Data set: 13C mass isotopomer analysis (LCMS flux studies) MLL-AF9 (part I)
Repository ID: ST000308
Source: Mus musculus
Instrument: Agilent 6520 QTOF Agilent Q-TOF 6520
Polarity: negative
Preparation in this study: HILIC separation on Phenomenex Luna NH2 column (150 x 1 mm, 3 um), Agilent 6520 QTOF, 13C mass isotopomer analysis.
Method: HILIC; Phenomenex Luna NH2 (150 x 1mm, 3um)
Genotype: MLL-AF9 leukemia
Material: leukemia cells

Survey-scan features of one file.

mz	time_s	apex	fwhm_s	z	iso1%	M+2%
304.066	581	1.3e3	20	-	-	-
289.067	581	1.2e3	16	-	-	-
688.492	582	4.8e3	137	-	-	-
401.048	582	1.6e3	68	-	-	-
849.642	583	3.6e3	117	-	-	-
331.109	584	2.0e3	21	-	-	-
116.034	584	1.6e3	42	-	-	-
745.540	584	1.4e3	56	-	-	-
820.618	584	1.4e3	31	-	-	-
767.556	586	1.4e3	62	-	-	-
661.540	587	1.8e3	49	-	-	-
162.838	587	1.4e3	47	-	-	-
389.120	588	1.4e3	69	-	-	-
155.067	589	2.5e3	17	-	-	-
276.050	589	1.4e3	8	-	-	-
864.563	589	1.3e3	7	-	-	-
189.085	590	2.6e3	44	-	-	-
670.609	590	1.9e3	41	-	-	-
317.091	590	1.3e3	12	-	-	-
185.056	591	2.3e3	48	-	-	-
868.566	591	1.2e3	10	-	-	-
344.145	592	2.8e3	46	-	-	-
465.148	592	2.4e3	7	-	-	-
289.061	592	1.4e3	26	-	-	-
466.146	592	1.4e3	11	-	-	-
188.074	593	2.2e3	41	-	-	-
333.104	593	1.2e3	27	-	-	-
218.085	594	3.8e3	32	-	-	-
675.491	594	2.0e3	62	-	-	-
271.154	594	1.5e3	101	-	-	-
129.088	594	1.5e3	12	-	-	-
790.556	594	1.3e3	11	-	-	-
256.060	595	4.6e3	17	-	-	-
848.649	595	4.3e3	210	-	-	-
176.052	595	2.1e3	47	-	-	-
701.507	595	1.4e3	46	-	-	-
673.480	596	3.5e3	91	-	-	-
369.240	597	2.8e3	216	-	-	-
193.039	597	2.6e3	49	-	-	-
648.467	597	1.7e3	87	-	-	-
171.076	597	1.3e3	17	-	-	-
627.253	597	1.3e3	18	-	-	-
391.285	597	1.3e3	10	-	-	-
285.096	598	1.7e3	14	-	-	-
626.252	598	1.6e3	24	-	-	-
787.530	598	1.3e3	14	-	-	-
234.920	598	1.3e3	9	-	-	-
194.037	599	4.0e3	54	-	-	-
296.006	599	1.9e3	24	-	-	-
283.068	600	2.9e3	21	-	-	-
389.125	600	1.7e3	16	-	-	-
838.533	600	1.4e3	17	-	-	-
699.493	600	1.3e3	33	-	-	-
715.512	601	3.4e3	105	-	-	-
312.906	601	2.9e3	17	-	-	-
330.079	601	2.3e3	15	-	-	-
162.040	601	2.2e3	20	-	-	-
463.201	601	1.3e3	36	-	-	-
579.077	602	3.5e3	182	-	-	-
263.070	602	1.7e3	6	-	-	-
155.062	603	2.9e3	40	-	-	-
261.056	603	2.3e3	48	-	-	-
210.999	604	4.3e3	40	-	-	-
274.051	604	3.6e3	98	-	-	-
423.092	604	1.8e3	86	1	42	66
137.035	604	1.2e3	73	-	-	-
111.017	605	3.7e3	33	-	-	-
522.109	605	2.7e3	192	-	-	-
871.685	605	2.0e3	190	-	-	-
368.244	605	1.8e3	138	-	-	-
314.903	605	1.7e3	27	-	-	-
333.092	605	1.2e3	6	-	-	-
443.232	606	1.9e3	14	-	-	-
125.071	606	1.6e3	41	-	-	-
316.063	607	1.6e3	28	-	-	-
155.007	607	1.6e3	32	-	-	-
237.089	607	1.6e3	8	-	-	-
177.032	607	1.3e3	20	-	-	-
345.090	608	4.7e3	114	-	-	-
330.111	608	2.0e3	7	-	-	-
334.057	608	1.9e3	24	-	-	-
175.051	609	4.5e3	7	-	-	-
174.063	609	1.2e3	46	-	-	-
256.082	610	5.2e3	12	-	-	-
272.006	610	4.0e3	20	-	-	-
185.055	610	1.8e3	6	-	-	-
850.647	610	1.8e3	79	1	43	-
127.050	610	1.6e3	30	-	-	-
316.066	610	1.4e3	11	-	-	-
598.278	610	1.4e3	14	-	-	-
515.270	610	1.3e3	8	-	-	-
332.063	611	4.5e3	30	-	-	-
140.011	611	4.0e3	20	-	-	-
332.915	611	1.7e3	26	-	-	-
306.074	611	1.6e3	27	-	-	-
274.002	611	1.6e3	8	-	-	-
327.031	613	4.0e3	52	-	-	-
812.534	613	2.2e3	77	-	-	-
288.066	613	1.7e3	59	-	-	-
740.519	614	4.3e3	131	-	-	-
